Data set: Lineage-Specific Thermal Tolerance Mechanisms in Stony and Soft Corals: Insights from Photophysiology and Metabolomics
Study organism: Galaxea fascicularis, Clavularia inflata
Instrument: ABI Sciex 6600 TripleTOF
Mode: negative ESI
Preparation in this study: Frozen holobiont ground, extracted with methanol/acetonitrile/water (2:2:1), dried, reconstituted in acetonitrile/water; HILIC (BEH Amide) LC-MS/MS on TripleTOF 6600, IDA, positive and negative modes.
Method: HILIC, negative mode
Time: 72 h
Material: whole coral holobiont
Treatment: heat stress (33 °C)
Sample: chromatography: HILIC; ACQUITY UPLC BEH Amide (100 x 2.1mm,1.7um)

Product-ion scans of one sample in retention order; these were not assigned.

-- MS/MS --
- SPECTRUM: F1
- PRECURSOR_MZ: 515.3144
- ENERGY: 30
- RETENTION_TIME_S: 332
485.311;27.7
515.317;100.0

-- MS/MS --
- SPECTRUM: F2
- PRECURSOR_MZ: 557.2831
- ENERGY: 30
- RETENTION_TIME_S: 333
334.835;57.0
513.259;23.5
513.298;23.5
513.317;100.0

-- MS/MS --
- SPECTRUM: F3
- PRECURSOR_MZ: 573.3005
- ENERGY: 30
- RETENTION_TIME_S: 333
116.957;2.3
529.270;4.8
529.315;4.8
573.298;100.0

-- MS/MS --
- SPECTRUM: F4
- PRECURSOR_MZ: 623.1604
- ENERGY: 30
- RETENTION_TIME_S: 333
587.171;100.0

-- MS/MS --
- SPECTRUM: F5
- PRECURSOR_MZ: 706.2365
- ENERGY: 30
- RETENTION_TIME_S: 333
587.168;100.0

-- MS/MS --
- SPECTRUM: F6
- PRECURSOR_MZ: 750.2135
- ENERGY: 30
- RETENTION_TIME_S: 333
162.022;37.5
587.198;100.0

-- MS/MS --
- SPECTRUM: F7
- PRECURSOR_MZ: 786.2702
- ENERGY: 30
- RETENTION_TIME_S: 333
198.088;100.0

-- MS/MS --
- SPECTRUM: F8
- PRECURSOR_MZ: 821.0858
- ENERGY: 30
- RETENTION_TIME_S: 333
625.128;100.0
625.163;13.6
723.116;4.9

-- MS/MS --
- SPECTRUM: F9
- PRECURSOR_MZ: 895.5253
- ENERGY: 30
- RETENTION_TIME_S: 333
59.017;4.5
156.997;7.4
895.536;100.0

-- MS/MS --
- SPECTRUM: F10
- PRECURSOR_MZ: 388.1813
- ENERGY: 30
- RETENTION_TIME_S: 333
388.172;100.0

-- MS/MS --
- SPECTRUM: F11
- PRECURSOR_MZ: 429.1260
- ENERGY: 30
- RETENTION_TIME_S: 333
135.031;100.0

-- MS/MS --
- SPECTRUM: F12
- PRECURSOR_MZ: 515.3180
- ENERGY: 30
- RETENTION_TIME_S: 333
216.137;3.1
471.278;2.3
471.334;9.1
485.310;18.5
515.316;100.0
